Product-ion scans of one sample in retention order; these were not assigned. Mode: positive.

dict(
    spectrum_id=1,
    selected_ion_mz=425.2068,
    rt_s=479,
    mass_to_charge=np.array([425.2069, 365.1913, 281.1336, 155.0102, 207.0571, 184.0745, 156.0119, 309.1253, 163.0111, 366.1914, 169.0317, 185.0760, 321.2248, 158.9911, 149.0072, 386.0763, 118.9825, 153.0045, 297.0905, 121.1005, 207.0314, 383.1664]),
    height=np.array([100, 39, 21, 15, 14, 12, 10, 10, 10, 9, 8, 8, 8, 8, 7, 7, 7, 7, 7, 7, 7, 7])
)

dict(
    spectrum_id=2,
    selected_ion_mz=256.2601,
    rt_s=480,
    mass_to_charge=np.array([256.2606, 133.0997, 102.0958, 130.1307, 99.1050, 139.1312, 182.1606, 141.0628, 151.0743, 107.0445, 150.0597, 115.9633, 137.9590, 191.9907, 239.1706, 109.0985, 110.1036, 183.0981, 201.1111, 135.9654, 172.1635, 186.1826]),
    height=np.array([100, 13, 11, 11, 11, 11, 10, 10, 9, 9, 8, 8, 8, 8, 8, 8, 8, 8, 8, 8, 8, 8])
)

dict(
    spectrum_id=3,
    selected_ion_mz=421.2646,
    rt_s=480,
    mass_to_charge=np.array([155.0094, 139.0035, 98.9843, 185.0792, 184.0736, 181.0252, 129.0165, 163.0157, 321.2061, 124.9979, 334.1601, 161.0277, 161.0101, 240.0431, 419.3033, 199.0005, 184.9803, 352.1953, 339.2163, 137.1330, 228.9413, 175.0076]),
    height=np.array([100, 34, 27, 27, 26, 22, 20, 16, 15, 14, 14, 13, 12, 11, 11, 11, 11, 11, 11, 10, 10, 10])
)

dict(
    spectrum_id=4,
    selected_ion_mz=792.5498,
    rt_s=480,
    mass_to_charge=np.array([605.5389, 184.0713, 606.5433, 185.0744, 186.0754, 265.2481, 607.5466, 352.2783, 604.5273, 341.2992, 339.2827, 354.2935, 789.5983, 267.2650, 603.5233, 187.0803, 266.2508, 111.1153, 135.1151, 109.1004, 95.0855, 247.2365]),
    height=np.array([100, 97, 52, 30, 13, 10, 9, 9, 9, 7, 5, 5, 5, 4, 4, 4, 4, 3, 3, 3, 3, 3])
)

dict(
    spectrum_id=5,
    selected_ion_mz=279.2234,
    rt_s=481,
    mass_to_charge=np.array([149.0184, 150.0267, 109.0977, 105.0683, 216.0236, 91.0575, 267.0084, 156.8835, 123.1096, 148.9802, 95.0845, 121.0265, 169.9091, 106.0679, 119.0813, 240.2310, 129.0535, 152.8969, 150.0496, 184.9001, 201.0496, 174.8932]),
    height=np.array([100, 15, 14, 13, 11, 10, 10, 9, 9, 9, 9, 8, 8, 8, 8, 8, 8, 8, 8, 7, 7, 7])
)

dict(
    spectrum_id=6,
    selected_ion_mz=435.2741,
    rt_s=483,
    mass_to_charge=np.array([169.0218, 433.2790, 136.9279, 184.0701, 112.9986, 192.9557, 321.2024, 172.9468, 256.1056, 102.0918, 168.9446, 378.1170, 124.1170, 166.0734, 435.2801, 167.1101, 119.0860, 171.0256, 192.9088, 313.2026, 350.2603, 175.1153]),
    height=np.array([100, 61, 51, 44, 42, 26, 24, 23, 16, 16, 16, 16, 15, 15, 14, 14, 14, 14, 14, 14, 14, 13])
)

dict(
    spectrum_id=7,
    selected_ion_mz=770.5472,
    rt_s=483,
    mass_to_charge=np.array([184.0690, 629.5276, 631.5384, 627.5106, 628.5133, 630.5269, 185.0719, 341.2953, 163.1469, 289.2447, 95.0858, 632.5471, 605.5295, 146.9771, 267.2597, 203.1754, 195.0044, 342.2991, 508.7200, 289.2852, 97.1027, 231.1416]),
    height=np.array([100, 37, 13, 12, 10, 8, 7, 7, 6, 4, 4, 4, 4, 3, 3, 3, 3, 3, 3, 3, 3, 3])
)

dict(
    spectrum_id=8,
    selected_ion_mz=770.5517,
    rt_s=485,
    mass_to_charge=np.array([184.0696, 629.5337, 630.5363, 631.5399, 627.5146, 185.0745, 133.0998, 341.2953, 339.2779, 628.5174, 164.0049, 109.0975, 155.0065, 161.0943, 604.5312, 161.1297, 477.0465, 768.5805, 363.2765, 767.5438, 632.5557, 605.5310]),
    height=np.array([100, 32, 24, 17, 14, 9, 5, 5, 5, 5, 5, 5, 5, 5, 4, 4, 4, 4, 4, 4, 4, 4])
)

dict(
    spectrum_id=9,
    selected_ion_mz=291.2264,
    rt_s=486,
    mass_to_charge=np.array([179.1046, 161.0920, 175.1088, 235.1676, 179.0823, 157.0467, 202.0193, 291.2233, 180.1074, 181.1101, 147.1130, 183.0089, 230.1514, 115.9609, 121.0652, 75.8765, 154.9376, 160.8108, 136.9287, 155.0677, 95.0489, 152.9463]),
    height=np.array([100, 19, 10, 10, 9, 9, 9, 8, 8, 8, 7, 7, 7, 7, 7, 6, 6, 6, 6, 6, 6, 6])
)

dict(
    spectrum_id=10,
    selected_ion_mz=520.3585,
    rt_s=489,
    mass_to_charge=np.array([348.3516, 366.3602, 184.0683, 520.3618, 349.3559, 155.0061, 367.3651, 446.3202, 383.3392, 502.3489, 251.0370, 297.9361, 264.2578, 503.3568, 320.1935, 236.2280, 432.4357, 153.1435, 238.2425, 363.1564, 233.1434, 431.2915]),
    height=np.array([100, 25, 24, 18, 17, 11, 11, 10, 8, 8, 6, 5, 5, 5, 5, 4, 4, 4, 4, 4, 3, 3])
)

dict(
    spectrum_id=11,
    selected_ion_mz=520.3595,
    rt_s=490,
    mass_to_charge=np.array([348.3526, 349.3552, 366.3640, 184.0687, 520.3629, 502.3497, 367.3644, 446.3216, 137.1320, 308.1022, 98.9831, 350.3569, 121.0989, 503.3527, 307.0982, 152.1443, 155.0094, 447.3291, 222.2182, 125.0045, 348.4173, 264.0912]),
    height=np.array([100, 32, 32, 27, 20, 15, 14, 11, 7, 6, 6, 6, 5, 5, 5, 5, 5, 5, 5, 4, 4, 4])
)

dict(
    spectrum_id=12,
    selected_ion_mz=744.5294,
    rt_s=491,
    mass_to_charge=np.array([603.5167, 605.5284, 184.0686, 604.5182, 606.5339, 267.2612, 339.2794, 306.2687, 109.0990, 341.2935, 265.2467, 123.1142, 121.1014, 263.2285, 95.0841, 268.2661, 308.2827, 310.3010, 97.1005, 603.5994, 266.2513, 137.1307]),
    height=np.array([100, 73, 54, 42, 24, 9, 9, 8, 8, 8, 8, 8, 7, 5, 5, 5, 5, 5, 4, 4, 4, 4])
)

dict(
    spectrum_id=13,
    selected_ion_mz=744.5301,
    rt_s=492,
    mass_to_charge=np.array([603.5138, 605.5300, 604.5176, 184.0690, 606.5320, 109.0980, 267.2610, 341.2952, 263.2285, 339.2807, 265.2458, 95.0838, 308.2833, 605.6011, 107.0855, 123.1125, 306.2689, 175.1418, 155.0070, 185.0716, 111.1143, 121.0993]),
    height=np.array([100, 62, 47, 41, 21, 11, 10, 9, 8, 8, 7, 6, 5, 5, 5, 4, 4, 4, 4, 4, 3, 3])
)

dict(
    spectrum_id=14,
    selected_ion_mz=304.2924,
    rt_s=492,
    mass_to_charge=np.array([304.2909, 261.2209, 201.1577, 133.1063, 119.0472, 107.0863, 186.1436, 119.0836, 105.0677, 189.1559, 109.0638, 256.9784, 245.0686, 268.2877, 102.0779, 147.1186, 174.0992, 175.1416, 213.0879, 217.0894, 160.0761, 177.1628]),
    height=np.array([100, 11, 10, 10, 10, 9, 9, 9, 9, 9, 8, 8, 8, 8, 8, 8, 8, 8, 8, 8, 7, 7])
)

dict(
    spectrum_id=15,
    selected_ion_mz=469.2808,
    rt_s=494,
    mass_to_charge=np.array([469.2773, 343.2157, 163.1089, 344.2155, 169.0192, 419.8300, 133.0619, 337.1981, 333.1598, 183.9772, 111.0768, 164.1118, 210.9319, 244.1714, 308.9383, 98.9874, 164.9011, 379.2453, 354.1760, 170.0223, 184.0742, 362.0375]),
    height=np.array([100, 76, 41, 28, 12, 11, 10, 10, 10, 10, 9, 9, 9, 9, 9, 9, 9, 9, 9, 9, 9, 9])
)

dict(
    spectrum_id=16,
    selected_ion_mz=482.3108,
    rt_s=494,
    mass_to_charge=np.array([341.2964, 339.2831, 340.2862, 342.2969, 310.3015, 155.0099, 308.2853, 341.3386, 343.3050, 342.3397, 369.3241, 169.0181, 334.9691, 478.3350, 131.0837, 163.0126, 364.0334, 291.2244, 142.9400, 309.2937, 191.0979, 209.1487]),
    height=np.array([100, 28, 25, 20, 16, 16, 15, 15, 15, 14, 14, 13, 13, 13, 12, 12, 12, 12, 11, 11, 11, 11])
)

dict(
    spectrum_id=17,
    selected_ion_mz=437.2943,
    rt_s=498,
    mass_to_charge=np.array([112.9992, 169.0240, 184.0714, 94.9889, 136.9286, 163.0087, 139.0115, 266.2772, 434.3871, 192.9502, 131.0094, 255.0987, 337.2090, 171.0281, 125.0965, 315.6602, 151.0170, 211.0691, 219.0353, 233.1468, 409.2018, 244.0366]),
    height=np.array([100, 99, 19, 13, 13, 12, 12, 9, 7, 7, 6, 6, 6, 6, 5, 5, 5, 5, 5, 5, 5, 5])
)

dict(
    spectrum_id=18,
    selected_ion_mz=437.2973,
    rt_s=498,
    mass_to_charge=np.array([169.0258, 112.9998, 163.0149, 109.1009, 139.0135, 203.0310, 307.2993, 170.0281, 125.0010, 78.0446, 184.0713, 95.0837, 339.2183, 337.1967, 335.1672, 155.0171, 369.1919, 215.0659, 356.1516, 149.1367, 137.9856, 387.2012]),
    height=np.array([100, 66, 10, 8, 6, 6, 6, 5, 5, 5, 5, 5, 5, 4, 4, 4, 4, 4, 4, 4, 4, 4])
)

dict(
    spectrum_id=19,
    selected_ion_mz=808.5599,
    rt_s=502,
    mass_to_charge=np.array([184.0695, 146.9789, 625.4974, 808.5597, 749.4867, 603.5181, 626.5004, 750.4904, 604.5208, 751.4933, 506.3472, 504.3320, 627.5081, 605.5277, 465.2274, 147.9817, 185.0714, 204.0837, 502.3127, 466.2283, 245.2211, 186.0733]),
    height=np.array([100, 72, 55, 54, 33, 25, 25, 17, 9, 6, 4, 4, 4, 4, 3, 3, 3, 3, 3, 3, 3, 2])
)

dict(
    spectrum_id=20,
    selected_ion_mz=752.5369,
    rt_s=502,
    mass_to_charge=np.array([361.2640, 392.2827, 184.0708, 362.2698, 269.2174, 307.2942, 203.1762, 294.3047, 138.0535, 612.5220, 393.2853, 236.2288, 611.5196, 270.2230, 490.4463, 363.2782, 119.0832, 107.0839, 185.0727, 389.2980, 117.0680, 295.3064]),
    height=np.array([100, 46, 39, 35, 16, 15, 15, 15, 13, 12, 11, 11, 10, 9, 9, 9, 9, 8, 8, 8, 8, 7])
)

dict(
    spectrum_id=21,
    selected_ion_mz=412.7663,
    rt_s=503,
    mass_to_charge=np.array([337.1957, 319.1864, 124.9968, 184.0718, 359.2369, 163.0119, 320.1903, 360.2388, 338.2033, 180.9520, 321.2029, 166.0594, 162.9452, 323.2188, 153.0215, 165.7981, 164.0138, 311.1675, 270.1086, 285.2309, 339.2078, 236.1470]),
    height=np.array([100, 77, 28, 26, 25, 21, 17, 15, 14, 14, 14, 13, 12, 12, 11, 10, 10, 10, 10, 9, 9, 9])
)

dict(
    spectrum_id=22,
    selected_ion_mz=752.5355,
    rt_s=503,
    mass_to_charge=np.array([361.2645, 392.2775, 362.2669, 184.0702, 307.2921, 203.1732, 133.0977, 147.1137, 269.2190, 363.2765, 393.2831, 138.0500, 168.0644, 236.2318, 266.2810, 105.0678, 287.2214, 129.0514, 294.3090, 151.1116, 119.0846, 149.0952]),
    height=np.array([100, 47, 40, 22, 20, 20, 19, 15, 15, 14, 13, 12, 11, 11, 11, 10, 9, 9, 9, 9, 9, 9])
)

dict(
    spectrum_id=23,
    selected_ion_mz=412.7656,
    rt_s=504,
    mass_to_charge=np.array([337.1953, 319.1853, 359.2368, 124.9961, 163.0117, 311.2789, 338.2016, 184.0703, 166.0639, 181.0219, 341.2289, 320.1878, 323.2167, 240.0385, 339.2119, 98.9811, 136.9324, 143.0607, 338.2537, 159.1146, 181.0453, 166.9899]),
    height=np.array([100, 66, 31, 28, 24, 15, 14, 12, 12, 11, 11, 10, 10, 10, 9, 9, 9, 9, 9, 8, 8, 8])
)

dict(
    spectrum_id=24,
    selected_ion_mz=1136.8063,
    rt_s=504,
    mass_to_charge=np.array([808.5547, 809.5604, 749.4847, 146.9787, 810.5635, 625.4949, 750.4887, 626.5024, 603.5157, 751.4996, 808.6892, 604.5048, 811.5660, 782.5403, 164.9898, 524.2919, 809.6602]),
    height=np.array([100, 48, 32, 22, 15, 15, 12, 7, 5, 4, 4, 3, 3, 3, 2, 2, 2])
)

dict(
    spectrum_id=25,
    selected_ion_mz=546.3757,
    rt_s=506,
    mass_to_charge=np.array([374.3655, 392.3761, 375.3737, 528.3618, 546.3711, 472.3397, 155.0066, 147.1143, 473.3447, 142.0232, 175.1424, 163.1467, 506.3597, 493.9823, 282.2907, 118.0844, 529.3657, 366.1025, 119.0909, 133.0638, 198.9696, 185.1082]),
    height=np.array([100, 84, 40, 30, 27, 23, 22, 17, 17, 16, 16, 15, 14, 13, 13, 12, 12, 12, 12, 11, 11, 11])
)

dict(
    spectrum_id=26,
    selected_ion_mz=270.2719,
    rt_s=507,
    mass_to_charge=np.array([270.2706, 102.0883, 156.9876, 114.9471, 243.1677, 120.9618, 127.9611, 145.1362, 130.1207, 132.9373, 149.9115, 171.0752, 238.0557, 119.0189, 175.1040, 125.0948, 220.0072, 230.2210, 199.9879, 79.1020, 100.0735, 97.1169]),
    height=np.array([100, 15, 6, 6, 5, 5, 5, 5, 5, 5, 5, 5, 5, 5, 5, 5, 4, 4, 4, 4, 4, 4])
)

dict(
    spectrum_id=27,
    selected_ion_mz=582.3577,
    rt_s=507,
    mass_to_charge=np.array([397.3553, 398.3595, 155.0066, 173.0182, 410.3461, 98.9825, 106.0473, 525.1644, 411.3543, 477.3199, 399.3584, 323.3178, 478.3236, 260.0487, 337.0147, 393.0740, 526.1699, 242.0346, 469.1004, 151.1516, 109.0980, 239.0344]),
    height=np.array([100, 29, 23, 16, 15, 10, 6, 5, 5, 4, 4, 4, 4, 4, 4, 3, 3, 3, 3, 3, 3, 3])
)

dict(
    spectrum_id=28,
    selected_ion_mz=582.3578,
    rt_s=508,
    mass_to_charge=np.array([397.3555, 155.0065, 398.3573, 410.3503, 173.0169, 477.3194, 411.3509, 323.3189, 399.3620, 260.0432, 147.1148, 98.9818, 99.0006, 111.1154, 106.0509, 525.1682, 506.3418, 184.0700, 469.0927, 397.4339, 157.0101, 119.0840]),
    height=np.array([100, 31, 30, 13, 11, 10, 9, 7, 6, 6, 4, 4, 3, 3, 3, 3, 3, 3, 3, 3, 3, 2])
)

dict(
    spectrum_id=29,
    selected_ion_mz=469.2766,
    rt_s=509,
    mass_to_charge=np.array([343.2131, 469.2791, 344.2170, 182.1447, 140.0640, 112.9970, 110.1000, 137.0527, 295.3059, 205.1110, 412.6900, 182.0803, 107.0876, 194.0869, 275.8644, 395.7543, 163.0700, 388.9864, 169.0844, 347.8024, 288.9443, 322.1590]),
    height=np.array([100, 66, 36, 15, 12, 11, 8, 8, 8, 8, 8, 7, 7, 7, 7, 7, 7, 7, 7, 7, 7, 7])
)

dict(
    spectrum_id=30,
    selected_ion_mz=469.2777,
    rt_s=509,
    mass_to_charge=np.array([343.2151, 469.2778, 344.2174, 140.0624, 148.0869, 350.9641, 275.9436, 139.0261, 96.9388, 294.3165, 141.0655, 184.0692, 203.0211, 301.0876, 345.2244, 131.0852, 171.9994, 198.9688, 258.0627, 133.1276, 188.0098, 190.9758]),
    height=np.array([100, 60, 21, 12, 8, 8, 8, 8, 8, 7, 7, 7, 7, 7, 7, 7, 7, 7, 7, 6, 6, 6])
)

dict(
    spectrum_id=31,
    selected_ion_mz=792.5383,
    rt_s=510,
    mass_to_charge=np.array([605.5306, 184.0688, 606.5331, 185.0718, 186.0739, 607.5369, 352.2745, 265.2436, 341.2944, 789.5874, 339.2795, 247.2354, 788.5828, 267.2597, 604.5166, 109.0989, 135.1144, 342.2986, 124.9975, 603.5128, 121.0990, 149.1296]),
    height=np.array([100, 98, 45, 25, 12, 10, 8, 8, 6, 5, 5, 4, 4, 4, 4, 3, 3, 3, 3, 3, 3, 3])
)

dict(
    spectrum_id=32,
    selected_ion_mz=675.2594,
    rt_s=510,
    mass_to_charge=np.array([675.2604, 184.0689, 409.1637, 67.0334, 410.1662, 673.2387, 313.2654, 124.9989, 471.1173, 472.1198, 153.1338, 603.0545, 312.0961, 323.2195, 247.1202, 325.1915, 614.1613, 537.3342, 123.0399, 315.0877, 383.1900, 517.4056]),
    height=np.array([100, 62, 10, 4, 4, 4, 4, 3, 3, 3, 3, 3, 2, 2, 2, 2, 2, 2, 2, 2, 2, 2])
)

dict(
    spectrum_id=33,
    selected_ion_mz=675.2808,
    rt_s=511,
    mass_to_charge=np.array([675.2800, 184.0741, 409.1727, 313.2704, 410.1779, 673.2669, 181.0271, 350.2985, 471.1234, 315.1399, 338.1683, 311.2968, 161.1339, 173.1485, 662.7402, 166.0610, 535.5323, 411.1758, 119.0855, 494.5966, 471.8072, 130.9459]),
    height=np.array([100, 38, 8, 5, 5, 4, 4, 3, 3, 3, 3, 3, 3, 3, 2, 2, 2, 2, 2, 2, 2, 2])
)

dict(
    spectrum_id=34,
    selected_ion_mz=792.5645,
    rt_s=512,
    mass_to_charge=np.array([605.5496, 184.0746, 606.5526, 185.0779, 186.0795, 607.5563, 352.2844, 341.3054, 339.2896, 267.2689, 265.2520, 125.0010, 604.5331, 789.6097, 603.5319, 788.6061, 354.2968, 247.2435, 353.2900, 135.1194, 109.1015, 187.0806]),
    height=np.array([100, 89, 47, 24, 18, 14, 10, 8, 7, 7, 6, 5, 5, 4, 3, 3, 3, 3, 3, 3, 2, 2])
)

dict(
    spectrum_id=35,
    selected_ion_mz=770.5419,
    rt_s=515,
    mass_to_charge=np.array([184.0683, 629.5259, 630.5330, 631.5363, 185.0711, 627.5125, 628.5125, 332.2823, 146.9767, 341.2920, 138.0526, 632.5490, 105.0653, 164.0010, 264.2553, 163.1443, 109.0998, 395.3102, 768.5434, 363.2767, 506.3555, 361.2576]),
    height=np.array([100, 35, 25, 13, 13, 10, 9, 7, 7, 6, 5, 5, 5, 4, 4, 4, 4, 4, 4, 4, 3, 3])
)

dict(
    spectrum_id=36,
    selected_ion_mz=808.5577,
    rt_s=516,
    mass_to_charge=np.array([146.9790, 808.5573, 625.4969, 749.4851, 184.0689, 603.5154, 626.5005, 750.4869, 604.5191, 465.2241, 627.5040, 751.4906, 147.9817, 605.5269, 263.2302]),
    height=np.array([100, 65, 52, 42, 33, 24, 23, 22, 11, 6, 6, 5, 3, 3, 2])
)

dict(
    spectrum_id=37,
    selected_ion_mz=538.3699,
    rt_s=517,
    mass_to_charge=np.array([397.3554, 398.3596, 366.3614, 485.2355, 399.3622, 282.2740, 367.3651, 155.0090, 264.2620, 233.1439, 173.0183, 98.9839, 368.3654, 397.4406, 477.3224, 216.0595, 95.0823, 198.0460, 142.0234, 325.1712, 181.0855, 281.1691]),
    height=np.array([100, 23, 19, 7, 7, 5, 5, 4, 4, 4, 3, 3, 3, 3, 3, 3, 3, 2, 2, 2, 2, 2])
)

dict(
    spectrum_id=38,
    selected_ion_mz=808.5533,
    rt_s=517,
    mass_to_charge=np.array([146.9781, 808.5530, 625.4930, 749.4803, 184.0680, 603.5114, 750.4827, 626.4960, 604.5143, 627.4991, 751.4886, 465.2208, 605.5177, 263.2283]),
    height=np.array([100, 65, 58, 46, 30, 25, 22, 21, 11, 6, 6, 4, 3, 2])
)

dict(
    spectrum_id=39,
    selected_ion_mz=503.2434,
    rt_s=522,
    mass_to_charge=np.array([313.1131, 227.0425, 171.1139, 283.1022, 175.0125, 447.1847, 133.0631, 257.0512, 314.1167, 119.0844, 369.1706, 129.0658, 231.0722, 363.2799, 448.1893, 156.0903, 284.1072, 128.0632, 187.0135, 193.0227, 228.0431, 227.0740]),
    height=np.array([100, 52, 47, 42, 34, 32, 28, 22, 16, 14, 13, 10, 10, 9, 9, 8, 8, 6, 6, 6, 6, 6])
)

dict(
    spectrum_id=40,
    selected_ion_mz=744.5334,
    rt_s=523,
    mass_to_charge=np.array([603.5184, 605.5327, 604.5213, 184.0687, 606.5406, 109.0995, 267.2645, 306.2686, 308.2869, 339.2815, 310.3035, 137.1292, 337.2628, 135.1133, 607.5439, 111.1139, 149.1308, 341.3015, 342.3046, 265.2466, 121.1036, 165.1616]),
    height=np.array([100, 78, 53, 50, 27, 10, 9, 8, 7, 7, 6, 6, 6, 6, 5, 5, 5, 5, 5, 4, 4, 4])
)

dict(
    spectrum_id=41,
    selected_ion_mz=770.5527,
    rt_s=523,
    mass_to_charge=np.array([184.0703, 629.5352, 627.5150, 630.5369, 631.5472, 628.5110, 186.0754, 289.2475, 267.2658, 341.3016, 173.1232, 199.1468, 176.1598, 109.1018, 731.4913, 97.1039, 264.2646, 605.5526, 337.2614, 165.1616, 203.1742, 207.2272]),
    height=np.array([100, 36, 21, 19, 11, 7, 6, 6, 5, 5, 4, 4, 4, 4, 4, 4, 4, 4, 4, 4, 4, 4])
)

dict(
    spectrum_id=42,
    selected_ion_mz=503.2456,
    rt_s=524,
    mass_to_charge=np.array([313.1143, 227.0438, 283.1040, 171.1132, 257.0534, 175.0121, 447.1852, 133.0635, 119.0839, 314.1178, 369.1744, 129.0692, 239.0419, 363.2802, 449.1889, 228.0508, 231.0714, 147.1135, 503.2431, 157.0949, 107.0841, 172.1193]),
    height=np.array([100, 62, 56, 55, 41, 40, 25, 20, 16, 16, 12, 11, 8, 8, 7, 7, 7, 7, 7, 6, 6, 6])
)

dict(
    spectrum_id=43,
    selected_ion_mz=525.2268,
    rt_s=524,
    mass_to_charge=np.array([525.2254, 184.0718, 391.1539, 341.2992, 337.2016, 342.2998, 119.0874, 506.3409, 339.1638, 213.0311, 355.2055, 91.0588, 268.2742, 95.0837, 133.0684, 284.1560, 362.1490, 363.1711, 447.2775, 110.0699, 338.2147, 174.9886]),
    height=np.array([100, 23, 14, 10, 7, 4, 4, 4, 3, 3, 3, 3, 3, 3, 3, 3, 3, 3, 3, 3, 3, 3])
)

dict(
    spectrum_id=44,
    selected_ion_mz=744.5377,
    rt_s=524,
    mass_to_charge=np.array([603.5208, 605.5363, 184.0701, 604.5248, 606.5403, 308.2887, 341.2999, 267.2631, 263.2336, 185.0737, 339.2791, 306.2728, 121.1009, 109.0998, 135.1163, 337.2620, 151.1454, 123.1176, 137.1318, 110.1048, 265.2469, 338.2720]),
    height=np.array([100, 96, 73, 52, 24, 11, 10, 9, 8, 7, 7, 6, 6, 5, 5, 5, 5, 5, 4, 4, 4, 4])
)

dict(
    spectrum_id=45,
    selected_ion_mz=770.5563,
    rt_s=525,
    mass_to_charge=np.array([184.0705, 629.5356, 630.5392, 631.5450, 605.5330, 185.0727, 627.5223, 267.2620, 146.9817, 135.1124, 125.0022, 341.2975, 95.0861, 109.1008, 629.6137, 264.2620, 628.5232, 269.2648, 629.4296, 632.5465, 633.5576, 201.1753]),
    height=np.array([100, 32, 16, 15, 8, 7, 6, 6, 5, 4, 4, 4, 4, 4, 4, 4, 4, 3, 3, 3, 3, 3])
)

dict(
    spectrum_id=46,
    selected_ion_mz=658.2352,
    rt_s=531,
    mass_to_charge=np.array([204.0806, 138.0523, 186.0709, 168.0605, 161.1294, 184.0677, 345.1989, 287.1404, 521.4104, 186.0954, 238.1731, 281.2029, 293.0923, 525.2042, 519.3941, 634.2959, 656.3257, 196.1338, 327.1886, 341.3061, 416.2159, 514.8333]),
    height=np.array([100, 37, 23, 19, 14, 13, 12, 10, 10, 9, 9, 9, 9, 9, 8, 8, 8, 8, 8, 8, 8, 8])
)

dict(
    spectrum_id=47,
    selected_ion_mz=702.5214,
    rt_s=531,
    mass_to_charge=np.array([184.0691, 339.2798, 313.2674, 135.1161, 265.2451, 561.5064, 95.0830, 139.0547, 279.2628, 369.2019, 572.5084, 364.2521, 370.1923, 149.1285, 422.3782, 340.2832, 119.0844, 438.2794, 168.0613, 365.2622, 111.1112, 247.2367]),
    height=np.array([100, 84, 43, 28, 17, 16, 16, 16, 15, 15, 14, 14, 13, 13, 13, 13, 12, 12, 12, 12, 11, 10])
)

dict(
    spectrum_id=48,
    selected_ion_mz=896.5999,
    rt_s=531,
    mass_to_charge=np.array([184.0700, 554.5000, 572.5103, 282.2680, 300.2836, 536.4922, 573.5142, 341.3024, 283.2748, 408.7556, 502.3225, 837.0033, 574.5158, 147.1190, 213.1078, 418.1647, 754.2148, 537.5276, 837.4519, 275.0208, 555.4911, 117.8835]),
    height=np.array([100, 38, 23, 19, 18, 16, 15, 15, 13, 13, 13, 12, 12, 11, 11, 11, 11, 11, 11, 11, 11, 11])
)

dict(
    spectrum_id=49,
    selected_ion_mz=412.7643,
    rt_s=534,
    mass_to_charge=np.array([337.1934, 319.1866, 124.9955, 355.1997, 184.0694, 338.2009, 170.0965, 163.0139, 181.0195, 109.0968, 339.2086, 341.2267, 162.9417, 180.9536, 97.9681, 192.1782, 337.8802, 224.2257, 199.9711, 279.1591, 335.7898, 124.0831]),
    height=np.array([100, 51, 22, 22, 17, 17, 13, 13, 13, 11, 10, 9, 9, 9, 8, 8, 8, 8, 8, 8, 8, 8])
)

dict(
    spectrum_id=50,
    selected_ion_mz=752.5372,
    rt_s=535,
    mass_to_charge=np.array([361.2650, 392.2819, 362.2664, 184.0685, 307.2908, 157.0966, 363.2767, 185.0736, 577.5027, 294.3056, 364.2475, 161.1298, 613.5374, 185.1291, 91.0532, 203.1729, 135.1146, 612.5269, 264.2638, 133.0999, 159.1133, 611.5217]),
    height=np.array([100, 35, 31, 31, 18, 14, 13, 11, 11, 11, 11, 11, 10, 10, 10, 10, 9, 9, 8, 8, 8, 8])
)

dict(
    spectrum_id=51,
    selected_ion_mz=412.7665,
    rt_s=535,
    mass_to_charge=np.array([337.1948, 319.1866, 163.0123, 124.9976, 355.2051, 184.0679, 338.1988, 320.1869, 339.2122, 359.2527, 162.9427, 359.2301, 341.2263, 323.2159, 109.0664, 321.1999, 263.0341, 313.2082, 266.2612, 319.2668, 155.1707, 160.0366]),
    height=np.array([100, 51, 41, 18, 14, 14, 13, 13, 11, 11, 10, 10, 10, 8, 7, 7, 7, 6, 6, 6, 6, 6])
)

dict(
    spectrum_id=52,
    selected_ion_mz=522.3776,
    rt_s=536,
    mass_to_charge=np.array([350.3699, 351.3747, 184.0704, 368.3761, 522.3782, 155.0094, 448.3477, 369.3820, 506.3448, 142.0235, 449.3396, 242.9584, 427.3449, 444.0901, 279.9250, 193.0620, 350.3140, 124.1458, 504.3674, 133.0573, 222.0238, 149.0617]),
    height=np.array([100, 35, 26, 22, 13, 11, 8, 7, 6, 5, 5, 5, 5, 5, 5, 5, 5, 5, 5, 4, 4, 4])
)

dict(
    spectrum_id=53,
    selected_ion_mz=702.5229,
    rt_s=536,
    mass_to_charge=np.array([339.2797, 340.2831, 184.0707, 313.2667, 364.2526, 561.5075, 280.2610, 562.5107, 121.0970, 95.0846, 622.0073, 168.0621, 279.2585, 97.0675, 310.3042, 266.2819, 572.5180, 222.1334, 555.4851, 107.1094, 138.0541, 120.0148]),
    height=np.array([100, 34, 30, 26, 17, 17, 11, 11, 10, 10, 9, 9, 9, 8, 8, 8, 8, 8, 7, 7, 7, 7])
)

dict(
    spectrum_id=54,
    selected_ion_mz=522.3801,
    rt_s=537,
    mass_to_charge=np.array([350.3713, 351.3759, 368.3809, 522.3788, 184.0709, 504.3638, 155.0063, 449.3473, 448.3493, 505.3700, 352.3789, 98.9837, 369.3870, 165.0882, 125.0005, 519.3885, 366.3748, 291.1509, 311.0218, 289.7586, 319.1830, 339.2968]),
    height=np.array([100, 26, 24, 15, 14, 11, 8, 6, 5, 5, 4, 4, 4, 4, 3, 3, 3, 3, 3, 3, 3, 3])
)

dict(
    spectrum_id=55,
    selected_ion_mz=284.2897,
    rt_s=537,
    mass_to_charge=np.array([284.2890, 158.1494, 102.0889, 131.1639, 139.1095, 158.8852, 111.8453, 125.9111, 109.1043, 251.0976, 141.0622, 201.8721, 227.8709, 137.0913, 255.1677, 91.0512, 203.1365, 203.8879, 215.1686, 131.0833, 187.1868, 252.9025]),
    height=np.array([100, 20, 19, 14, 13, 13, 12, 12, 12, 12, 12, 11, 11, 11, 11, 11, 10, 10, 10, 10, 10, 10])
)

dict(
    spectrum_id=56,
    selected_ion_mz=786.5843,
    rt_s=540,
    mass_to_charge=np.array([184.0725, 185.0738, 786.5818, 124.9987, 605.5342]),
    height=np.array([100, 11, 10, 4, 2])
)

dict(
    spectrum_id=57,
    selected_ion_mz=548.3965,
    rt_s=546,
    mass_to_charge=np.array([376.3868, 394.3966, 377.3890, 548.3962, 119.0841, 474.3614, 506.3561, 395.4013, 155.0097, 530.3884, 334.1698, 184.0714, 263.1204, 111.0460, 475.3612, 378.3942, 352.1716, 531.3914, 173.0981, 111.1152, 309.2686, 331.2081]),
    height=np.array([100, 30, 27, 16, 13, 12, 11, 9, 9, 9, 7, 7, 6, 6, 6, 5, 5, 5, 5, 5, 5, 5])
)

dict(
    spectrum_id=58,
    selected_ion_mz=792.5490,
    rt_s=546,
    mass_to_charge=np.array([184.0714, 605.5374, 185.0739, 606.5408, 186.0755, 607.5425, 341.2983, 789.5923, 124.9988, 352.2772, 339.2838, 788.5895, 265.2460, 123.1161]),
    height=np.array([100, 37, 22, 18, 15, 5, 4, 4, 3, 3, 2, 2, 2, 2])
)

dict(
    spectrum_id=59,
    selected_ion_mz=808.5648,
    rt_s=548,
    mass_to_charge=np.array([146.9805, 184.0707, 808.5647, 625.5022, 749.4931, 626.5052, 603.5215, 750.4952, 604.5234, 627.5106, 751.5020, 465.2274, 147.9821, 605.5286, 267.2648, 185.0734, 466.2272, 506.3500, 109.1012, 502.3159]),
    height=np.array([100, 73, 70, 57, 50, 32, 28, 21, 13, 7, 7, 5, 4, 4, 3, 3, 2, 2, 2, 2])
)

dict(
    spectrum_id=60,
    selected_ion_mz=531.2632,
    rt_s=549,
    mass_to_charge=np.array([119.0841, 107.0873, 529.3859, 389.3062, 433.3424, 529.3243, 384.3895, 503.1951, 263.1739, 458.9082, 240.9498, 103.0583, 133.0593, 183.1082, 199.1055, 255.9463, 104.0788, 492.2772, 529.4667, 235.1484, 183.0060, 185.1121]),
    height=np.array([100, 23, 22, 19, 15, 14, 14, 13, 13, 13, 12, 12, 12, 12, 12, 12, 12, 12, 12, 12, 11, 11])
)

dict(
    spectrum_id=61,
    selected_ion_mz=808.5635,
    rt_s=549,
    mass_to_charge=np.array([146.9802, 808.5623, 184.0702, 625.5015, 749.4905, 626.5048, 603.5182, 750.4946, 604.5219, 627.5074, 751.4993, 185.0740, 465.2268, 109.0997, 605.5255, 123.1155, 502.3171, 164.9903, 466.2289, 506.3476, 752.5031, 147.9847]),
    height=np.array([100, 75, 63, 57, 51, 31, 29, 27, 11, 10, 6, 4, 4, 4, 3, 3, 3, 3, 3, 3, 2, 2])
)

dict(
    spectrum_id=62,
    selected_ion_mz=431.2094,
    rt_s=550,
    mass_to_charge=np.array([431.2084, 184.0722, 223.1048, 91.9980, 157.0064, 155.1068, 321.2014, 395.3227, 251.1066, 328.2878, 163.1475, 259.1549, 291.9514, 201.0028, 140.0087, 166.0120, 138.9898, 172.9876, 292.9610, 363.1473, 360.1875, 97.0708]),
    height=np.array([100, 24, 13, 12, 10, 10, 10, 10, 10, 10, 9, 9, 9, 9, 9, 9, 9, 9, 9, 9, 9, 9])
)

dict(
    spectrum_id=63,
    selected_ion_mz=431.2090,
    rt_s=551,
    mass_to_charge=np.array([431.2100, 184.0695, 102.0920, 341.2419, 168.0742, 164.0705, 321.2670, 155.1042, 91.0511, 329.1061, 271.1267, 172.9875, 192.0338, 116.0569, 192.9660, 319.1859, 322.1512, 335.1593, 116.9838, 179.1195, 213.1613, 269.1338]),
    height=np.array([100, 15, 12, 11, 10, 9, 9, 9, 9, 9, 9, 8, 8, 8, 8, 8, 8, 8, 8, 8, 8, 8])
)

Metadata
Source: Homo sapiens
MS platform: maXis
Study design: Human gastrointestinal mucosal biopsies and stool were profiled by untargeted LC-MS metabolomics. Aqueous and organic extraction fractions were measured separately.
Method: organic extract, maXis
Material: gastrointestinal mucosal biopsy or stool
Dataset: Human dataset
Keywords: Human, Gastrointestinal tract
Accession: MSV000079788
